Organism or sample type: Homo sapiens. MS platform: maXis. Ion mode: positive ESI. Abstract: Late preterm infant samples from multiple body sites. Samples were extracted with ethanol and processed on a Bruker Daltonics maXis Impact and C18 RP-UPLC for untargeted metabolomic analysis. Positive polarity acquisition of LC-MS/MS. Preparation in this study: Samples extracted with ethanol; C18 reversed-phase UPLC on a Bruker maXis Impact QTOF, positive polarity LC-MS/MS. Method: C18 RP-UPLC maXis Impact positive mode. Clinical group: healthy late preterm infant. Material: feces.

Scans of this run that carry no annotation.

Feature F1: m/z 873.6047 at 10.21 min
<peaks>
* 99.080|30
* 117.091|61
* 157.105|32
* 157.122|49
* 175.134|71
* 186.125|48
* 233.175|35
* 389.250|62
* 447.292|67
* 505.336|74
* 563.378|77
* 621.417|80
* 679.461|66
* 680.463|26
* 737.504|60
* 795.547|49
* 853.588|30
* 873.604|1000
</peaks>

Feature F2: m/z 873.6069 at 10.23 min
<peaks>
* 99.081|30
* 117.091|75
* 157.104|36
* 157.121|37
* 175.133|61
* 186.124|51
* 233.175|38
* 389.251|50
* 447.292|78
* 505.335|73
* 563.377|75
* 621.417|72
* 679.460|69
* 737.502|65
* 738.507|28
* 795.546|43
* 853.584|32
* 873.606|1000
</peaks>

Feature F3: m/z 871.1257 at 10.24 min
<peaks>
* 99.081|508
* 115.075|460
* 117.090|1000
* 157.103|499
* 157.121|527
* 175.133|855
* 186.124|653
* 233.175|561
* 389.253|693
* 447.293|867
* 505.334|956
* 563.378|948
* 621.417|841
* 679.461|840
* 737.504|763
* 738.505|352
* 795.546|538
* 853.588|427
</peaks>

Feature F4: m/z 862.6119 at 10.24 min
<peaks>
* 99.081|316
* 108.086|266
* 115.075|404
* 117.091|1000
* 157.104|313
* 157.122|489
* 175.133|771
* 186.123|352
* 233.175|583
* 389.251|464
* 447.292|571
* 505.335|611
* 563.377|520
* 621.420|467
* 679.463|464
* 737.504|403
* 795.547|312
* 853.586|244
</peaks>

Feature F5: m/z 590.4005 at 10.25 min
<peaks>
* 117.091|41
* 174.072|97
* 175.069|46
* 203.093|66
* 204.092|30
* 209.031|36
* 232.114|37
* 247.046|30
* 249.061|55
* 261.134|34
* 313.199|36
* 331.208|31
* 389.248|70
* 438.284|32
* 447.292|66
* 505.333|78
* 563.381|55
* 590.402|1000
</peaks>

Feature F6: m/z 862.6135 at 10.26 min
<peaks>
* 99.081|297
* 115.075|445
* 117.091|1000
* 157.105|305
* 157.121|413
* 175.132|873
* 186.124|279
* 233.175|536
* 389.250|532
* 447.293|646
* 505.335|562
* 563.378|535
* 621.417|539
* 679.459|532
* 680.462|223
* 737.502|420
* 795.547|343
* 859.083|289
</peaks>

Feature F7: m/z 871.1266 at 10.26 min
<peaks>
* 99.080|371
* 115.076|371
* 117.091|940
* 157.104|442
* 157.122|555
* 175.133|896
* 186.124|487
* 215.146|362
* 233.175|563
* 389.251|655
* 447.294|778
* 505.334|845
* 563.376|954
* 621.420|1000
* 679.461|819
* 737.502|771
* 795.544|600
* 853.587|444
</peaks>

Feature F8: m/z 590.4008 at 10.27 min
<peaks>
* 117.092|32
* 174.075|43
* 175.132|32
* 203.092|31
* 204.091|26
* 209.032|36
* 232.114|44
* 247.047|26
* 249.063|40
* 307.104|28
* 331.208|26
* 389.250|62
* 409.269|29
* 447.294|64
* 467.311|30
* 505.334|58
* 563.377|54
* 590.401|1000
</peaks>

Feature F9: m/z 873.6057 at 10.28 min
<peaks>
* 99.081|29
* 117.091|66
* 157.104|34
* 157.122|33
* 175.133|50
* 186.124|54
* 233.174|35
* 389.251|59
* 447.293|71
* 505.335|73
* 563.377|79
* 621.419|82
* 679.461|74
* 680.464|29
* 737.502|61
* 795.545|50
* 853.586|35
* 873.605|1000
</peaks>

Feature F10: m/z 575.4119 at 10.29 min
<peaks>
* 87.044|500
* 99.081|312
* 108.085|1000
* 115.076|586
* 117.091|933
* 137.107|365
* 157.122|718
* 166.128|261
* 175.133|661
* 233.176|358
* 331.207|224
* 337.105|308
* 389.253|542
* 412.365|182
* 447.291|489
* 505.337|448
* 563.377|333
* 575.413|381
</peaks>

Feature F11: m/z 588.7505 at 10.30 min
<peaks>
* 117.091|428
* 155.078|605
* 174.072|1000
* 175.134|421
* 203.092|935
* 204.093|448
* 232.114|705
* 233.111|531
* 249.063|655
* 261.134|554
* 365.145|488
* 380.246|466
* 389.250|820
* 409.269|496
* 438.289|424
* 447.293|745
* 505.335|988
* 563.376|601
</peaks>

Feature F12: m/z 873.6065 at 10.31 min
<peaks>
* 117.091|62
* 157.103|37
* 157.121|35
* 175.133|57
* 186.124|41
* 215.146|29
* 233.175|34
* 389.251|60
* 447.293|72
* 505.335|79
* 563.377|83
* 621.419|79
* 622.423|28
* 679.461|72
* 680.463|31
* 737.503|62
* 795.543|46
* 873.606|1000
</peaks>

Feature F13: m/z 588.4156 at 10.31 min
<peaks>
* 117.092|377
* 155.079|575
* 174.072|784
* 203.093|860
* 204.091|451
* 232.115|909
* 233.112|515
* 233.175|344
* 249.063|651
* 261.136|480
* 331.212|360
* 389.254|1000
* 409.267|394
* 438.292|407
* 447.291|999
* 467.313|384
* 505.339|546
* 563.375|741
</peaks>

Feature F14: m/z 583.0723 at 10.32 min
<peaks>
* 115.075|397
* 117.091|486
* 174.072|332
* 175.133|411
* 331.208|301
* 351.228|340
* 371.242|311
* 380.246|501
* 389.251|1000
* 409.267|468
* 409.770|284
* 438.290|574
* 438.790|333
* 447.294|895
* 467.308|490
* 496.332|298
* 505.337|557
* 563.379|387
</peaks>

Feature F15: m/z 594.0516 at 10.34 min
<peaks>
* 174.072|328
* 203.095|154
* 232.114|199
* 247.049|120
* 249.062|175
* 305.088|97
* 307.102|179
* 365.149|126
* 423.188|133
* 447.294|128
* 481.229|115
* 505.336|121
* 539.270|110
* 563.376|191
* 590.402|327
* 590.737|1000
* 591.069|612
* 591.406|174
</peaks>

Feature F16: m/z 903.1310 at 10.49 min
<peaks>
* 117.091|30
* 157.106|32
* 157.123|20
* 175.134|51
* 186.123|25
* 389.251|36
* 447.294|46
* 505.333|64
* 563.375|50
* 621.416|36
* 679.463|34
* 680.462|23
* 737.502|35
* 738.504|20
* 796.545|25
* 853.585|21
* 901.618|110
* 903.126|1000
</peaks>

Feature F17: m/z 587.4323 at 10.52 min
<peaks>
* 59.052|71
* 79.066|94
* 87.044|399
* 97.066|88
* 99.080|373
* 101.093|59
* 108.087|108
* 115.075|324
* 117.091|1000
* 118.095|81
* 135.101|39
* 137.106|77
* 157.121|201
* 175.133|515
* 176.138|64
* 233.174|151
* 309.228|38
* 367.272|46
</peaks>

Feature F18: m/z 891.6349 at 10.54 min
<peaks>
* 99.080|299
* 115.075|349
* 117.091|1000
* 157.103|229
* 157.122|456
* 175.133|823
* 186.123|310
* 233.175|536
* 291.216|222
* 389.251|417
* 447.294|565
* 505.334|429
* 563.375|456
* 621.419|418
* 679.462|405
* 737.502|388
* 795.545|292
* 853.586|181
</peaks>

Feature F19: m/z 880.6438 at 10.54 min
<peaks>
* 87.044|248
* 99.081|240
* 101.096|97
* 108.086|628
* 115.075|349
* 117.091|1000
* 118.094|81
* 137.107|335
* 157.122|414
* 159.137|72
* 166.128|175
* 175.132|730
* 176.136|72
* 233.174|421
* 234.177|82
* 291.219|90
* 349.259|78
* 367.268|71
</peaks>

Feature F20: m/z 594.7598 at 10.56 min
<peaks>
* 87.044|565
* 99.081|439
* 108.087|795
* 115.074|371
* 117.091|1000
* 137.108|465
* 142.939|195
* 157.122|668
* 166.127|319
* 175.133|813
* 233.175|374
* 313.198|282
* 331.208|234
* 371.243|288
* 389.251|550
* 447.293|501
* 505.336|464
* 563.378|344
</peaks>

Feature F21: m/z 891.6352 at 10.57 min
<peaks>
* 87.044|186
* 99.080|276
* 115.075|332
* 117.091|1000
* 157.104|273
* 157.121|423
* 175.133|832
* 186.123|344
* 233.173|417
* 291.216|216
* 389.253|414
* 447.292|493
* 505.333|469
* 563.375|422
* 621.417|456
* 679.461|408
* 737.500|433
* 795.545|371
</peaks>

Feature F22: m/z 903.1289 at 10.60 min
<peaks>
* 99.080|44
* 117.092|96
* 157.123|44
* 175.133|69
* 186.124|67
* 215.144|52
* 233.174|42
* 389.249|65
* 447.293|99
* 505.334|95
* 563.378|120
* 621.416|95
* 679.460|123
* 737.503|82
* 738.508|45
* 795.544|70
* 853.587|47
* 903.129|1000
</peaks>

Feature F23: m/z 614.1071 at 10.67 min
<peaks>
* 87.045|379
* 99.081|303
* 108.086|1000
* 115.075|418
* 117.091|834
* 137.107|292
* 157.122|448
* 166.127|306
* 175.133|683
* 186.123|151
* 233.174|264
* 331.209|173
* 389.252|450
* 445.279|155
* 447.291|239
* 505.333|381
* 561.358|173
* 563.375|365
</peaks>

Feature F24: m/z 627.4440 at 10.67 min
<peaks>
* 117.089|560
* 155.078|565
* 174.073|662
* 175.133|373
* 203.092|797
* 232.113|585
* 249.064|380
* 351.230|370
* 380.246|358
* 389.250|694
* 409.264|545
* 438.295|350
* 447.292|880
* 496.329|445
* 505.332|1000
* 563.376|817
* 621.418|667
* 624.034|616
</peaks>

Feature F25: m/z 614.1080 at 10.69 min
<peaks>
* 87.044|463
* 99.081|528
* 108.085|1000
* 115.075|603
* 117.091|891
* 137.107|541
* 157.121|549
* 166.128|377
* 175.133|699
* 186.124|251
* 195.149|175
* 233.173|484
* 313.197|188
* 331.207|198
* 389.249|371
* 447.292|556
* 505.335|395
* 563.379|296
</peaks>

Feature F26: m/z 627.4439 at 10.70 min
<peaks>
* 117.091|915
* 155.078|705
* 174.072|1000
* 175.071|468
* 175.134|396
* 203.093|914
* 232.114|825
* 249.064|464
* 261.134|570
* 313.199|498
* 380.248|499
* 389.250|856
* 409.270|625
* 438.289|602
* 447.295|960
* 505.332|924
* 563.375|670
* 621.417|856
</peaks>

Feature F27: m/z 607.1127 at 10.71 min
<peaks>
* 79.065|99
* 87.044|442
* 97.066|68
* 99.080|355
* 108.086|245
* 115.075|431
* 115.964|92
* 117.091|1000
* 135.967|58
* 137.107|100
* 156.987|77
* 157.122|227
* 175.133|453
* 177.126|65
* 231.942|124
* 233.174|201
* 233.937|60
* 605.416|82
</peaks>

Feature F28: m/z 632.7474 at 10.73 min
<peaks>
* 155.079|80
* 174.071|223
* 175.070|81
* 203.092|172
* 209.031|104
* 232.114|99
* 249.061|153
* 307.105|81
* 365.146|99
* 423.188|79
* 447.294|80
* 481.227|81
* 563.378|130
* 621.420|133
* 629.096|593
* 629.431|1000
* 629.766|609
* 630.100|177
</peaks>

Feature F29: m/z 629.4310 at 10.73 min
<peaks>
* 117.090|82
* 174.073|94
* 175.069|53
* 175.133|54
* 203.092|66
* 232.113|73
* 249.063|76
* 380.246|62
* 389.251|138
* 409.268|77
* 438.290|80
* 447.293|169
* 467.310|80
* 496.332|61
* 505.333|131
* 563.377|136
* 621.420|134
* 629.432|1000
</peaks>

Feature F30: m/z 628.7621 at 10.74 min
<peaks>
* 117.092|68
* 155.078|37
* 174.072|88
* 203.092|68
* 232.113|60
* 249.064|52
* 261.135|48
* 389.249|75
* 409.270|42
* 438.288|42
* 438.790|37
* 447.292|104
* 467.311|47
* 496.329|48
* 505.335|85
* 563.378|98
* 621.419|75
* 628.762|1000
</peaks>

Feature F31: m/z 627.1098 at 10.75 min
<peaks>
* 117.091|526
* 155.080|380
* 174.071|597
* 175.132|404
* 203.093|738
* 232.115|465
* 233.111|333
* 261.135|417
* 380.246|412
* 389.251|786
* 409.267|420
* 438.287|489
* 447.293|1000
* 467.310|371
* 505.335|693
* 563.376|751
* 621.417|812
* 624.035|370
</peaks>

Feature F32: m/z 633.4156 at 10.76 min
<peaks>
* 155.078|706
* 174.072|929
* 175.069|566
* 203.093|862
* 209.032|568
* 232.115|957
* 247.048|564
* 249.064|1000
* 261.136|530
* 307.106|595
* 365.145|685
* 389.251|501
* 423.190|513
* 447.292|572
* 563.378|730
* 621.418|828
* 629.767|820
* 630.100|977
</peaks>

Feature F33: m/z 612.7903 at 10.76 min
<peaks>
* 79.066|158
* 87.044|286
* 99.081|270
* 108.086|1000
* 115.076|427
* 117.091|721
* 137.107|405
* 157.123|464
* 166.126|182
* 175.132|648
* 233.176|292
* 291.219|129
* 331.209|154
* 389.250|312
* 447.291|416
* 505.337|284
* 563.374|284
* 609.344|164
</peaks>

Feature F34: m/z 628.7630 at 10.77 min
<peaks>
* 99.081|46
* 117.090|57
* 174.073|103
* 175.070|44
* 175.132|58
* 203.094|86
* 232.114|82
* 249.062|71
* 261.136|47
* 307.106|47
* 389.253|79
* 409.268|52
* 438.290|45
* 447.293|105
* 505.335|88
* 563.376|80
* 621.420|88
* 628.762|1000
</peaks>

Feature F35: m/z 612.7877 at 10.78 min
<peaks>
* 81.031|150
* 87.044|596
* 99.081|360
* 108.086|996
* 115.076|457
* 117.091|1000
* 137.108|385
* 157.122|794
* 166.128|312
* 175.133|689
* 195.148|146
* 233.174|469
* 371.242|146
* 389.250|458
* 447.294|458
* 505.335|488
* 563.375|333
* 609.346|148
</peaks>

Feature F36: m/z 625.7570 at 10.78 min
<peaks>
* 117.091|198
* 174.072|226
* 203.094|196
* 232.115|260
* 261.134|151
* 380.246|166
* 389.251|282
* 409.268|152
* 438.288|179
* 447.293|297
* 467.312|163
* 505.333|185
* 540.005|154
* 563.377|213
* 621.420|181
* 622.031|749
* 623.032|1000
* 624.037|186
</peaks>

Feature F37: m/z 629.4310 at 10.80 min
<peaks>
* 117.092|149
* 174.071|147
* 175.070|85
* 203.095|131
* 232.114|128
* 233.113|88
* 249.062|114
* 261.137|93
* 307.104|120
* 389.252|200
* 447.293|216
* 467.309|122
* 496.330|89
* 505.337|174
* 563.380|197
* 564.380|90
* 621.418|184
* 629.432|1000
</peaks>

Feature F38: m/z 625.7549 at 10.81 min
<peaks>
* 117.090|147
* 174.071|150
* 203.093|257
* 232.114|227
* 261.135|143
* 380.248|130
* 389.252|261
* 409.266|157
* 438.288|135
* 447.292|260
* 467.310|140
* 505.334|195
* 540.004|142
* 563.373|141
* 621.417|204
* 622.029|915
* 623.032|1000
* 624.035|231
</peaks>

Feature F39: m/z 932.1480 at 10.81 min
<peaks>
* 99.080|47
* 117.091|92
* 157.122|67
* 175.132|71
* 186.124|65
* 233.173|58
* 389.251|76
* 447.292|80
* 505.336|84
* 563.378|85
* 621.419|98
* 679.461|81
* 737.506|92
* 795.544|53
* 796.545|43
* 853.588|48
* 911.631|42
* 932.148|1000
</peaks>

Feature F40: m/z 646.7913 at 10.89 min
<peaks>
* 117.090|442
* 175.133|462
* 203.092|321
* 213.931|298
* 231.941|297
* 232.114|410
* 337.105|1000
* 380.245|393
* 389.251|530
* 409.269|464
* 438.289|427
* 445.276|308
* 447.291|565
* 503.319|289
* 505.338|720
* 525.348|371
* 563.374|483
* 621.420|495
</peaks>

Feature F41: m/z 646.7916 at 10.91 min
<peaks>
* 117.091|495
* 175.132|496
* 203.092|466
* 231.941|351
* 232.113|594
* 313.199|305
* 337.104|818
* 380.246|334
* 389.250|835
* 409.265|505
* 438.289|309
* 438.793|356
* 447.292|1000
* 467.311|466
* 496.334|354
* 505.334|779
* 563.375|684
* 621.416|645
</peaks>

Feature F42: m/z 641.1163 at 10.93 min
<peaks>
* 115.076|439
* 117.090|629
* 175.132|598
* 186.124|315
* 233.173|415
* 313.198|311
* 331.210|397
* 380.248|440
* 389.251|796
* 409.267|540
* 438.289|701
* 447.292|1000
* 467.309|422
* 467.809|318
* 496.332|473
* 505.333|725
* 563.376|637
* 621.418|623
</peaks>

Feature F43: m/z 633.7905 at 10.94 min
<peaks>
* 87.044|324
* 99.081|274
* 108.085|1000
* 115.075|483
* 117.091|735
* 137.106|399
* 157.121|366
* 166.127|343
* 174.071|187
* 175.132|697
* 195.148|211
* 233.174|317
* 331.205|181
* 389.251|419
* 447.294|317
* 505.333|373
* 563.375|345
* 621.415|293
</peaks>

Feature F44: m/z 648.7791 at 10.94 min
<peaks>
* 117.092|77
* 175.133|84
* 186.124|61
* 232.113|58
* 313.199|70
* 337.104|239
* 380.246|122
* 389.252|150
* 409.266|122
* 438.289|128
* 447.291|163
* 467.310|109
* 496.329|99
* 505.335|145
* 525.354|64
* 563.376|148
* 621.417|161
* 648.777|1000
</peaks>

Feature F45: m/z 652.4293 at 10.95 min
<peaks>
* 174.072|152
* 203.092|146
* 204.090|109
* 209.032|125
* 232.114|156
* 249.061|216
* 307.104|155
* 337.105|806
* 338.106|130
* 365.147|131
* 481.229|122
* 563.373|117
* 621.421|153
* 648.443|117
* 648.778|917
* 649.113|1000
* 649.448|430
* 649.781|133
</peaks>

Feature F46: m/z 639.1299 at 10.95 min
<peaks>
* 99.081|327
* 115.076|349
* 117.091|786
* 175.133|678
* 233.176|343
* 331.209|347
* 351.225|432
* 380.246|523
* 389.249|1000
* 409.267|642
* 438.288|781
* 447.294|990
* 467.310|650
* 496.836|374
* 505.336|684
* 525.354|378
* 563.377|633
* 621.416|487
</peaks>

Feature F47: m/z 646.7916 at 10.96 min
<peaks>
* 117.091|705
* 157.120|367
* 175.133|427
* 203.093|340
* 232.114|388
* 313.198|402
* 337.103|424
* 371.242|351
* 380.248|436
* 389.250|841
* 409.266|756
* 438.286|645
* 447.293|1000
* 467.309|686
* 496.328|375
* 505.334|917
* 563.375|831
* 621.420|852
</peaks>

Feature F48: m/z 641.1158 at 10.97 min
<peaks>
* 117.091|654
* 175.132|483
* 233.176|245
* 313.199|265
* 351.224|320
* 380.246|548
* 389.250|663
* 409.266|581
* 409.770|271
* 438.288|610
* 438.789|272
* 447.293|1000
* 467.309|577
* 496.333|398
* 505.335|667
* 525.349|246
* 563.375|519
* 621.419|605
</peaks>

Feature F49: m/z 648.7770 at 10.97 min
<peaks>
* 117.090|85
* 175.132|56
* 313.199|50
* 337.105|130
* 351.226|47
* 380.246|68
* 389.251|115
* 409.267|97
* 438.287|97
* 438.791|58
* 447.294|146
* 467.309|82
* 496.330|58
* 505.336|123
* 525.347|51
* 563.377|117
* 621.417|134
* 648.777|1000
</peaks>

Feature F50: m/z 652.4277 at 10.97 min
<peaks>
* 174.072|214
* 175.070|122
* 203.092|206
* 209.032|158
* 232.112|176
* 249.062|217
* 261.135|132
* 307.102|154
* 337.104|653
* 338.107|119
* 365.146|146
* 563.377|183
* 621.417|182
* 648.446|114
* 648.778|916
* 649.112|1000
* 649.448|476
* 649.779|193
</peaks>

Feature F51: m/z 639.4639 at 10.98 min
<peaks>
* 117.091|990
* 157.122|414
* 175.133|624
* 233.175|398
* 351.224|365
* 380.246|735
* 389.252|946
* 409.267|691
* 438.289|918
* 438.790|396
* 447.292|1000
* 467.308|752
* 467.811|371
* 496.330|575
* 505.334|843
* 525.352|363
* 563.377|673
* 621.419|618
</peaks>

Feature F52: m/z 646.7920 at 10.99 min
<peaks>
* 117.091|534
* 157.122|311
* 175.133|559
* 203.092|365
* 313.199|333
* 331.209|322
* 337.105|296
* 380.246|393
* 389.251|720
* 409.267|555
* 438.288|717
* 447.293|1000
* 467.308|662
* 496.331|460
* 505.334|810
* 525.351|328
* 563.377|782
* 621.419|842
</peaks>

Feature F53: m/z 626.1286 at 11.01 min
<peaks>
* 87.044|228
* 97.065|42
* 99.081|124
* 108.085|117
* 115.075|119
* 117.091|352
* 118.096|40
* 157.121|112
* 175.133|227
* 233.171|64
* 540.003|55
* 541.007|69
* 559.011|45
* 622.022|64
* 622.928|55
* 623.030|1000
* 623.979|37
* 624.030|169
</peaks>

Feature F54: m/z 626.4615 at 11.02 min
<peaks>
* 79.064|91
* 87.044|303
* 99.080|176
* 101.096|59
* 108.086|81
* 115.076|189
* 117.091|376
* 157.123|163
* 175.131|368
* 176.135|57
* 233.171|66
* 261.130|47
* 540.006|52
* 541.007|87
* 608.556|50
* 622.025|46
* 623.033|1000
* 624.031|208
</peaks>

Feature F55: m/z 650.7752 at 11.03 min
<peaks>
* 174.073|52
* 175.070|24
* 203.094|36
* 232.113|27
* 249.061|36
* 261.135|25
* 307.104|33
* 337.105|85
* 365.146|26
* 389.251|26
* 447.291|27
* 505.332|32
* 563.377|38
* 621.415|42
* 648.110|818
* 648.443|1000
* 648.777|597
* 649.111|251
</peaks>

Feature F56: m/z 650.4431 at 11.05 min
<peaks>
* 174.071|34
* 203.093|26
* 232.113|29
* 249.062|29
* 307.105|23
* 337.105|113
* 338.107|21
* 389.250|27
* 438.790|21
* 447.295|42
* 505.333|36
* 539.272|23
* 563.377|36
* 621.420|45
* 648.110|847
* 648.443|1000
* 648.778|586
</peaks>

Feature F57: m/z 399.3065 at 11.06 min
<peaks>
* 109.101|65
* 135.118|56
* 147.117|98
* 161.131|50
* 396.424|356
* 397.378|53
* 397.418|117
* 399.307|1000
</peaks>

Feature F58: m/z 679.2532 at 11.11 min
<peaks>
* 337.105|496
* 338.110|89
* 365.136|1000
* 366.140|203
* 367.144|33
</peaks>

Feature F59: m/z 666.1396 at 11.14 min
<peaks>
* 117.091|689
* 157.120|469
* 203.094|460
* 249.064|414
* 380.248|485
* 389.252|1000
* 409.265|559
* 438.284|500
* 445.279|469
* 447.295|917
* 467.309|723
* 496.328|585
* 503.319|439
* 505.335|877
* 525.355|544
* 563.378|807
* 621.417|860
* 622.427|419
</peaks>

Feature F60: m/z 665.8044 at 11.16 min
<peaks>
* 115.076|385
* 117.091|784
* 175.133|559
* 186.123|376
* 233.176|369
* 371.242|370
* 380.246|566
* 389.250|870
* 409.270|681
* 438.288|924
* 447.294|950
* 448.299|388
* 496.331|521
* 505.335|1000
* 506.341|408
* 525.351|425
* 563.374|890
* 621.414|806
</peaks>

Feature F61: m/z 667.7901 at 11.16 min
<peaks>
* 117.090|55
* 186.123|36
* 380.246|46
* 389.252|75
* 409.269|55
* 409.771|46
* 438.287|59
* 438.787|39
* 447.292|101
* 467.309|70
* 467.808|33
* 496.330|49
* 496.833|37
* 505.335|104
* 525.354|40
* 563.377|76
* 621.418|80
* 667.790|1000
</peaks>

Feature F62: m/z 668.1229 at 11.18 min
<peaks>
* 117.090|95
* 175.133|85
* 186.123|57
* 313.198|58
* 380.246|80
* 389.251|125
* 409.267|141
* 438.286|172
* 447.291|177
* 467.309|173
* 467.806|55
* 496.331|103
* 505.333|112
* 525.355|62
* 563.375|136
* 621.419|115
* 622.422|57
* 668.125|1000
</peaks>

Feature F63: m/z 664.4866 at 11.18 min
<peaks>
* 117.091|534
* 175.132|583
* 186.123|376
* 233.173|438
* 313.198|334
* 351.226|382
* 380.246|629
* 389.251|756
* 409.264|632
* 409.768|361
* 438.285|595
* 447.292|1000
* 467.310|652
* 496.331|515
* 505.335|836
* 525.349|435
* 563.377|724
* 621.417|919
</peaks>

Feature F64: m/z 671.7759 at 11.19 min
<peaks>
* 155.079|88
* 174.073|112
* 203.094|128
* 232.113|109
* 247.047|87
* 249.062|103
* 261.135|66
* 262.133|63
* 307.104|93
* 365.146|90
* 505.332|70
* 563.372|71
* 621.415|87
* 667.796|150
* 668.124|1000
* 668.460|985
* 668.793|501
* 669.128|119
</peaks>

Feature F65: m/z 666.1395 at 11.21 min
<peaks>
* 117.091|563
* 175.132|441
* 186.124|356
* 233.174|302
* 380.245|469
* 389.250|814
* 409.267|544
* 409.769|297
* 438.286|711
* 438.788|323
* 447.293|1000
* 467.311|535
* 496.331|385
* 505.333|819
* 506.339|305
* 525.351|364
* 563.376|855
* 621.417|751
</peaks>

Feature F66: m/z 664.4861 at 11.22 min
<peaks>
* 117.091|596
* 175.132|487
* 233.174|339
* 351.224|309
* 380.246|469
* 389.252|707
* 409.266|542
* 409.768|309
* 438.288|533
* 438.788|335
* 447.294|1000
* 467.307|517
* 496.331|405
* 505.335|625
* 525.350|284
* 563.375|690
* 621.417|608
* 622.422|297
</peaks>

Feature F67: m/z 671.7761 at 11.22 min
<peaks>
* 174.072|112
* 203.091|61
* 209.032|66
* 249.060|82
* 290.157|67
* 307.103|79
* 365.144|68
* 423.187|68
* 505.335|78
* 539.268|65
* 563.376|90
* 621.417|75
* 655.355|57
* 667.790|174
* 668.125|1000
* 668.458|827
* 668.794|401
* 669.126|111
</peaks>

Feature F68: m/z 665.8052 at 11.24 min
<peaks>
* 117.091|549
* 175.133|444
* 233.174|319
* 313.199|319
* 331.208|319
* 351.226|344
* 371.242|286
* 380.247|482
* 389.250|591
* 409.267|643
* 438.289|611
* 447.293|1000
* 467.309|640
* 496.331|383
* 505.335|799
* 525.349|292
* 563.375|634
* 621.420|711
</peaks>

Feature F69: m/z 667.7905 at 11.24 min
<peaks>
* 117.091|53
* 175.133|34
* 313.200|34
* 380.246|49
* 389.251|67
* 409.266|65
* 409.768|35
* 438.289|70
* 438.790|38
* 447.293|92
* 467.310|51
* 496.331|47
* 505.335|77
* 525.351|40
* 563.375|78
* 621.419|87
* 622.423|34
* 667.791|1000
</peaks>

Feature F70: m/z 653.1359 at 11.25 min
<peaks>
* 87.045|229
* 99.080|148
* 108.086|460
* 115.075|192
* 117.091|434
* 137.107|219
* 157.123|198
* 166.127|96
* 175.133|259
* 186.124|107
* 233.174|193
* 337.105|1000
* 338.107|196
* 389.251|171
* 447.291|190
* 505.337|172
* 563.377|133
* 621.417|167
</peaks>

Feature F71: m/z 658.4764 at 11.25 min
<peaks>
* 117.091|681
* 175.132|654
* 233.175|484
* 351.226|497
* 371.242|369
* 380.248|513
* 389.251|859
* 409.267|775
* 409.770|378
* 438.288|801
* 438.790|396
* 447.293|1000
* 467.309|784
* 496.330|806
* 505.333|869
* 525.353|406
* 563.375|624
* 621.418|442
</peaks>

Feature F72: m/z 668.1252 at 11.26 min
<peaks>
* 117.091|76
* 175.133|62
* 186.124|50
* 331.211|47
* 380.246|89
* 389.250|112
* 409.268|93
* 438.290|106
* 438.790|62
* 447.293|151
* 467.310|106
* 496.330|82
* 496.833|63
* 505.334|116
* 525.352|71
* 563.377|100
* 621.419|124
* 668.126|1000
</peaks>

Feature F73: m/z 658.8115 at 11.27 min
<peaks>
* 117.091|827
* 175.133|552
* 186.123|336
* 233.175|389
* 351.228|458
* 380.246|706
* 389.253|867
* 409.268|1000
* 409.769|349
* 438.288|896
* 438.789|508
* 447.294|960
* 467.310|738
* 496.332|595
* 505.335|798
* 525.349|319
* 563.376|535
* 621.417|541
</peaks>

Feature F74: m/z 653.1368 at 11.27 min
<peaks>
* 79.066|91
* 87.044|176
* 99.080|198
* 108.086|419
* 115.075|264
* 117.091|406
* 137.107|204
* 157.122|301
* 166.127|228
* 175.133|345
* 233.175|262
* 337.104|1000
* 338.108|179
* 389.254|222
* 447.295|261
* 505.334|239
* 563.377|237
* 621.421|135
</peaks>
